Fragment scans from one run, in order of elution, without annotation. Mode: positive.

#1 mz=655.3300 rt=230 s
# low abundance, up to 10%
227.125,337.198,338.241,640.347,652.333,653.259
# less abundant, 10 to 50%
337.102,338.108,653.346
# abundant, over 50%
655.329

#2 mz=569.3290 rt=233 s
# low abundance, up to 10%
227.120,409.223,535.326,551.313,555.312,566.293,567.277
# less abundant, 10 to 50%
566.379,567.347
# abundant, over 50%
569.330

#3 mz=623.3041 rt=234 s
# low abundance, up to 10%
351.956,455.984,475.990,477.988,558.015,620.372,621.334
# less abundant, 10 to 50%
540.006,621.409
# abundant, over 50%
623.304

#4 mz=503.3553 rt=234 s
# low abundance, up to 10%
149.096,233.080,289.141,345.209,365.195,433.286,500.313,501.285
# less abundant, 10 to 50%
501.327
# abundant, over 50%
503.355

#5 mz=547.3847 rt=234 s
# low abundance, up to 10%
193.119,217.144,229.143,371.244,387.238,509.375,545.260
# less abundant, 10 to 50%
337.103,545.351
# abundant, over 50%
547.377

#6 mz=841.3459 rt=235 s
# low abundance, up to 10%
279.173,601.261,661.288,721.299,782.325,837.483,839.381,839.493
# less abundant, 10 to 50%
781.331
# abundant, over 50%
841.345

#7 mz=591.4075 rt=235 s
# less abundant, 10 to 50%
227.127,245.136,279.159,337.104,369.227,387.238,557.331,589.302,589.339
# abundant, over 50%
591.407

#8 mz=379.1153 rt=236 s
# low abundance, up to 10%
154.095,163.109,165.087,219.970,279.158,343.229,363.251,377.199
# less abundant, 10 to 50%
377.231
# abundant, over 50%
379.117

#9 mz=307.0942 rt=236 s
# low abundance, up to 10%
83.080,227.056,245.069
# less abundant, 10 to 50%
137.057,163.071,235.081,245.137,264.083,305.172
# abundant, over 50%
307.094

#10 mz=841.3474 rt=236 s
# low abundance, up to 10%
491.259,541.237,613.312,721.299,782.332,783.331,839.425,839.479
# less abundant, 10 to 50%
781.322
# abundant, over 50%
841.346

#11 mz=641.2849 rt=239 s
# low abundance, up to 10%
454.184,455.232,638.358
# less abundant, 10 to 50%
227.127,245.072,453.178,471.187,623.349,639.334
# abundant, over 50%
641.287

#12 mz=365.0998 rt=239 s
# low abundance, up to 10%
134.977,222.091,311.123
# less abundant, 10 to 50%
162.980,180.987,237.056,363.183,363.217,363.245
# abundant, over 50%
365.102

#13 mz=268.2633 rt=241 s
# low abundance, up to 10%
123.042,153.128,169.048,196.091,197.151,209.110,223.169,243.113,249.143
# abundant, over 50%
268.264

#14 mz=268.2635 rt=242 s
# low abundance, up to 10%
77.035,149.057,170.108,177.163,197.131,205.192,223.201,249.141
# less abundant, 10 to 50%
125.090
# abundant, over 50%
268.262

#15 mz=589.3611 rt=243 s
# less abundant, 10 to 50%
171.099,381.136,387.235,411.235,587.394
# abundant, over 50%
227.126,245.139,383.249,401.251,587.338

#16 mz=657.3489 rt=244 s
# less abundant, 10 to 50%
366.142,451.231,470.244,621.332,639.344,655.370
# abundant, over 50%
227.125,397.218,415.232,469.246

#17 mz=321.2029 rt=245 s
# low abundance, up to 10%
263.082,303.226
# less abundant, 10 to 50%
274.230,275.239,283.211,302.222,319.183,319.229
# abundant, over 50%
301.219,321.201

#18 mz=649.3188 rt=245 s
# low abundance, up to 10%
337.231,341.212,475.226
# less abundant, 10 to 50%
333.204,336.224,338.106,647.370
# abundant, over 50%
335.219,337.105,649.319

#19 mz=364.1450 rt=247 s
# less abundant, 10 to 50%
146.041,237.112,260.169,277.118,320.087,346.221,359.136
# abundant, over 50%
249.113,341.135,345.247

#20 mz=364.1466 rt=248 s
# abundant, over 50%
95.083,195.099,217.201,263.119,291.190,323.118,341.125,344.254,362.211,362.306

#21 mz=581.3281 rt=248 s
# low abundance, up to 10%
153.129,215.137,312.124,421.220,565.337
# less abundant, 10 to 50%
121.098,227.126,578.348,579.349
# abundant, over 50%
581.325

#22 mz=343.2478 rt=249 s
# low abundance, up to 10%
267.015,285.023
# less abundant, 10 to 50%
163.072,238.998,265.014,287.029,343.249
# abundant, over 50%
105.029,149.058,283.026

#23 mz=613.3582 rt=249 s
# less abundant, 10 to 50%
209.119,337.105,425.257,596.351,610.329
# abundant, over 50%
227.125,369.226,387.239,453.243,595.343

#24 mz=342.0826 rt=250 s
# less abundant, 10 to 50%
150.061,163.072,239.000,265.016,284.029,285.030,342.083
# abundant, over 50%
105.029,149.057,283.027

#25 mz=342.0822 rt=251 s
# low abundance, up to 10%
267.012
# less abundant, 10 to 50%
163.073,239.000,265.017,284.030,285.028,342.081
# abundant, over 50%
105.029,149.057,283.027

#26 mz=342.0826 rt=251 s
# low abundance, up to 10%
265.016,281.026,340.116
# less abundant, 10 to 50%
163.074,239.001,284.031,342.086
# abundant, over 50%
105.030,149.057,283.025

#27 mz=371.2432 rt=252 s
# low abundance, up to 10%
109.099,127.108,149.058,171.100,227.129
# less abundant, 10 to 50%
125.092,189.111,324.328,369.383
# abundant, over 50%
371.243

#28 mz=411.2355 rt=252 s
# low abundance, up to 10%
125.077,211.094,223.096,239.123,337.250,349.264,392.277,402.182,409.260
# abundant, over 50%
411.236

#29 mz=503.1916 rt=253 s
# low abundance, up to 10%
99.039,105.029,194.088,293.097,337.127,501.285,501.327
# less abundant, 10 to 50%
150.060,193.084
# abundant, over 50%
149.056

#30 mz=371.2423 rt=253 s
# less abundant, 10 to 50%
93.065,125.091,149.059,171.098,189.100,227.128,324.328,369.257
# abundant, over 50%
369.383,371.242

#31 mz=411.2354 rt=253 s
# low abundance, up to 10%
223.133,261.017,275.160,360.193,391.288,409.260
# less abundant, 10 to 50%
149.128,375.252,409.221
# abundant, over 50%
411.234

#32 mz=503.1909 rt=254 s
# low abundance, up to 10%
105.029,171.101,233.076,293.095,348.111
# less abundant, 10 to 50%
150.058,193.082,337.130,501.303
# abundant, over 50%
149.056

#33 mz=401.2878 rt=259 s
# low abundance, up to 10%
189.109,229.141,261.159,271.071,282.274,318.233,345.144,399.224,399.240
# abundant, over 50%
401.289

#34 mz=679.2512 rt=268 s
# low abundance, up to 10%
335.217,337.224,339.110,676.404,676.899,677.409
# less abundant, 10 to 50%
338.107,366.140
# abundant, over 50%
337.105,365.136

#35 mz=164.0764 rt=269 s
# less abundant, 10 to 50%
106.033,164.076
# abundant, over 50%
105.029

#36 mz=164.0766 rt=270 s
# less abundant, 10 to 50%
106.030,164.075
# abundant, over 50%
105.029

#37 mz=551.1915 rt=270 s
# low abundance, up to 10%
105.029,194.087,341.105,549.342
# less abundant, 10 to 50%
150.061,193.085,548.375
# abundant, over 50%
149.057

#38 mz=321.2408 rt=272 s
# low abundance, up to 10%
85.094,111.115,119.078,129.089,157.096,173.130,246.239,304.240
# less abundant, 10 to 50%
151.092
# abundant, over 50%
321.237

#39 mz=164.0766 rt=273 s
# low abundance, up to 10%
106.032
# less abundant, 10 to 50%
164.077
# abundant, over 50%
105.029

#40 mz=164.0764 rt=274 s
# less abundant, 10 to 50%
106.032,164.076
# abundant, over 50%
105.029

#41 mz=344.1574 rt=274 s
# less abundant, 10 to 50%
105.029,164.077
# abundant, over 50%
163.073

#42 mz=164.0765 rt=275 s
# low abundance, up to 10%
106.033
# less abundant, 10 to 50%
164.077
# abundant, over 50%
105.030

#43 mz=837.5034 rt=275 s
# low abundance, up to 10%
89.055,133.083,177.110,221.135,247.203,291.232,834.488
# less abundant, 10 to 50%
835.017,835.526
# abundant, over 50%
837.501

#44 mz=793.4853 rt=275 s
# low abundance, up to 10%
89.054,133.083,177.110,221.138,247.205,291.230,790.463
# less abundant, 10 to 50%
790.995,791.497
# abundant, over 50%
793.474

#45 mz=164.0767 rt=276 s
# less abundant, 10 to 50%
106.033,164.076
# abundant, over 50%
105.029

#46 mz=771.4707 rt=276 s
# low abundance, up to 10%
89.055,133.083,177.109,221.137,265.164,291.231,768.450
# less abundant, 10 to 50%
768.978,769.482
# abundant, over 50%
771.461

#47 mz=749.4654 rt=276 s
# less abundant, 10 to 50%
221.138,247.207,265.164,291.232,746.439
# abundant, over 50%
89.055,133.082,177.110,746.967,747.467

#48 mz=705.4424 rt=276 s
# low abundance, up to 10%
133.082,177.111,702.942,703.444
# less abundant, 10 to 50%
366.140
# abundant, over 50%
365.136

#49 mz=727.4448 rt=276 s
# low abundance, up to 10%
89.055,133.084,177.111,199.123,221.138,291.233,724.424,725.456
# less abundant, 10 to 50%
724.954
# abundant, over 50%
727.435

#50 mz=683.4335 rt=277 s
# less abundant, 10 to 50%
155.096,221.138,247.204,265.162,681.431
# abundant, over 50%
89.055,133.083,177.110,291.233,680.925

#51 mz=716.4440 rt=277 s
# less abundant, 10 to 50%
89.055,144.075,166.088,177.110,254.143,291.233,713.408,713.913,716.445
# abundant, over 50%
133.083

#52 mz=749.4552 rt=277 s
# low abundance, up to 10%
89.055,133.082,177.109,221.138,247.205,291.231,746.443
# less abundant, 10 to 50%
746.967,747.469
# abundant, over 50%
749.447

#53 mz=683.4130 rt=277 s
# low abundance, up to 10%
89.055,133.082,177.110,199.124,221.137,291.232,680.401,681.432
# less abundant, 10 to 50%
680.928
# abundant, over 50%
683.409

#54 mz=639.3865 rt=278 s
# low abundance, up to 10%
89.054,133.083,177.110,199.124,221.138,291.232,636.374,636.902,637.404
# abundant, over 50%
639.383

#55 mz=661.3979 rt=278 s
# low abundance, up to 10%
89.054,133.084,177.110,199.124,247.205,291.232,658.388,658.918,659.416
# abundant, over 50%
661.396

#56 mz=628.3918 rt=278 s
# less abundant, 10 to 50%
144.074,210.116,254.144,407.200
# abundant, over 50%
89.055,133.083,166.089,177.111,291.234,625.358

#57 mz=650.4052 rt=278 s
# abundant, over 50%
89.055,133.082,166.089,177.110,184.070,188.101,232.128,291.230,337.104,647.372

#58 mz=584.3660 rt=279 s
# less abundant, 10 to 50%
89.055,133.083,166.089,177.110,188.101,210.114,232.127,291.231,582.333
# abundant, over 50%
581.330

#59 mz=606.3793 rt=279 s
# less abundant, 10 to 50%
166.088,188.099,210.118,247.204,291.233,311.203
# abundant, over 50%
89.055,133.083,177.110,603.341

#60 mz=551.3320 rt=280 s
# low abundance, up to 10%
89.054,121.062,133.083,165.089,177.111,548.320,548.374,548.856,549.343
# abundant, over 50%
551.331

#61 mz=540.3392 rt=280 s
# less abundant, 10 to 50%
121.062,188.101,247.205
# abundant, over 50%
85.094,89.055,133.082,166.089,177.111,210.117,540.334

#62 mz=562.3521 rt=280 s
# less abundant, 10 to 50%
210.116,247.203,311.202
# abundant, over 50%
85.096,89.055,133.083,177.111,188.104,291.230,559.330

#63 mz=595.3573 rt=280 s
# low abundance, up to 10%
89.054,133.082,177.109,221.136,592.349,592.404,592.881,593.346,593.382
# abundant, over 50%
595.356

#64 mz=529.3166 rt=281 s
# low abundance, up to 10%
89.055,133.083,155.096,165.088,177.110,291.234,526.305,526.818,527.315
# abundant, over 50%
529.318

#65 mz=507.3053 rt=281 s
# low abundance, up to 10%
89.057,133.083,165.089,177.110,504.295,504.357,504.801,505.313
# less abundant, 10 to 50%
429.320
# abundant, over 50%
507.303

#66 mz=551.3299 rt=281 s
# low abundance, up to 10%
89.055,124.078,133.080,177.111,474.351,548.326,548.380,549.344
# less abundant, 10 to 50%
473.346
# abundant, over 50%
551.330

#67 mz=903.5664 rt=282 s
# low abundance, up to 10%
531.279,576.297,734.448,817.464,899.609,900.551,900.597,901.536,901.592
# abundant, over 50%
903.564

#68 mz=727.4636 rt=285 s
# low abundance, up to 10%
89.053,232.131,265.160,429.261,649.453,650.448,723.508,724.479,725.447
# abundant, over 50%
727.461

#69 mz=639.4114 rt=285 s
# low abundance, up to 10%
89.055,133.084,415.355,562.401,636.439,637.389,637.454,637.888
# less abundant, 10 to 50%
561.397
# abundant, over 50%
639.408

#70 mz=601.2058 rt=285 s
# low abundance, up to 10%
89.055,233.074,365.134,382.100,479.165,518.375,598.380,599.360
# less abundant, 10 to 50%
381.095
# abundant, over 50%
601.206

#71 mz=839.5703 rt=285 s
# low abundance, up to 10%
133.084,309.188,739.503,835.525,835.599,836.506,836.603,836.995
# less abundant, 10 to 50%
837.557
# abundant, over 50%
839.570

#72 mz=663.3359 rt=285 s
# low abundance, up to 10%
89.053,133.084,166.087,184.073,291.225,583.445
# less abundant, 10 to 50%
177.112,365.136
# abundant, over 50%
661.449,663.335

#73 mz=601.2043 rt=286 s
# low abundance, up to 10%
133.080,177.108,233.076,234.078,381.097,479.172,597.387,598.394,599.396
# abundant, over 50%
601.204

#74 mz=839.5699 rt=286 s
# low abundance, up to 10%
461.266,835.624,836.625
# less abundant, 10 to 50%
837.554
# abundant, over 50%
839.570

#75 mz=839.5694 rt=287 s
# low abundance, up to 10%
819.591,835.615,836.624,837.550
# abundant, over 50%
839.570

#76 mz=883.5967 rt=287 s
# low abundance, up to 10%
863.593,879.654,880.564,880.649,881.572,881.641
# abundant, over 50%
883.596

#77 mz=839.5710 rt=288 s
# low abundance, up to 10%
133.081,835.618,836.616,837.552
# abundant, over 50%
839.569

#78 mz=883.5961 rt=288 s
# low abundance, up to 10%
133.078,879.651,880.651,881.584
# abundant, over 50%
883.596

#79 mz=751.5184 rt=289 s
# low abundance, up to 10%
749.502
# abundant, over 50%
751.518

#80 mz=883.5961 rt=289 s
# low abundance, up to 10%
879.643,880.638,881.581,881.639
# abundant, over 50%
883.596

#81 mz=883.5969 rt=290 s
# low abundance, up to 10%
879.649,880.648,881.592,881.645
# abundant, over 50%
883.597

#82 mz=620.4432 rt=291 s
# low abundance, up to 10%
477.992,540.005,617.423,618.430
# abundant, over 50%
620.443

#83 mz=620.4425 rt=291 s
# low abundance, up to 10%
540.004,617.422,618.424
# abundant, over 50%
620.443

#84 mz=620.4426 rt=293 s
# low abundance, up to 10%
540.008
# abundant, over 50%
620.443

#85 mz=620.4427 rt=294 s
# low abundance, up to 10%
540.008
# abundant, over 50%
620.443

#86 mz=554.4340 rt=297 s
# less abundant, 10 to 50%
113.129,183.210,221.138,271.262,315.290,371.228,554.435
# abundant, over 50%
89.055,133.083,177.110

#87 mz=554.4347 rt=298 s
# less abundant, 10 to 50%
85.096,183.210,221.137,271.263,315.290,371.227,554.436
# abundant, over 50%
89.055,133.082,177.110

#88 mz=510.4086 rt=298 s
# low abundance, up to 10%
328.204
# less abundant, 10 to 50%
85.096,177.110,183.208,221.138,271.262,327.201,510.408
# abundant, over 50%
89.055,133.083

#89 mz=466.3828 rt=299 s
# low abundance, up to 10%
239.147
# less abundant, 10 to 50%
85.096,99.112,183.210,284.178,466.382
# abundant, over 50%
89.055,133.083,177.110,283.175

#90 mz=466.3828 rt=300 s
# less abundant, 10 to 50%
85.096,113.129,183.209,271.263,284.177,466.382
# abundant, over 50%
89.055,133.083,177.110,283.175

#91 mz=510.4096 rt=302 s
# low abundance, up to 10%
315.290
# less abundant, 10 to 50%
177.111,183.210,221.138,227.235,271.263,510.412
# abundant, over 50%
89.055,133.083,327.201

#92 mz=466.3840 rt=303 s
# less abundant, 10 to 50%
85.097,113.129,183.209,239.148,284.178,466.384
# abundant, over 50%
89.055,133.083,177.110,283.175

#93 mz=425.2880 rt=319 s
# low abundance, up to 10%
81.063,191.117,229.198,231.153,237.050,311.266,407.324,407.353,423.313
# abundant, over 50%
425.287

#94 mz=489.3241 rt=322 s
# low abundance, up to 10%
133.086,166.087,177.110,221.149,471.350,486.354
# less abundant, 10 to 50%
413.322,487.311,487.353
# abundant, over 50%
489.321

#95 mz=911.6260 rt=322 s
# low abundance, up to 10%
559.299,907.554,907.635,907.678,908.543,908.608,909.564,909.603,909.656
# abundant, over 50%
911.629

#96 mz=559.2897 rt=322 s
# low abundance, up to 10%
175.132,207.136,347.257,439.341,440.340,539.395,556.358,557.396,557.462
# abundant, over 50%
559.288

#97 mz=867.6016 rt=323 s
# low abundance, up to 10%
551.317,552.323,559.290,863.528,863.600,863.638,864.536,864.598,865.570
# abundant, over 50%
867.601

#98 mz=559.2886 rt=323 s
# low abundance, up to 10%
263.200,265.141,313.278,347.258,439.344,479.394,539.394,556.386
# less abundant, 10 to 50%
557.367
# abundant, over 50%
559.287

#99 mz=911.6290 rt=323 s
# low abundance, up to 10%
515.341,559.290,560.287,907.557,907.621,908.612,909.561,909.636
# less abundant, 10 to 50%
908.554
# abundant, over 50%
911.625

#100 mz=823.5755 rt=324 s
# low abundance, up to 10%
803.611,819.501,819.574,819.619,820.503,820.585,820.619,821.506,821.553
# abundant, over 50%
823.575

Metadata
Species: Homo sapiens
Acquired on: maXis
Study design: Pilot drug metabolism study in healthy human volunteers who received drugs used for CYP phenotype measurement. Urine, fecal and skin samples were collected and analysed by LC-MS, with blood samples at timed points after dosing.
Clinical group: healthy
Material: skin
Study: DrugMetabolism
Keywords: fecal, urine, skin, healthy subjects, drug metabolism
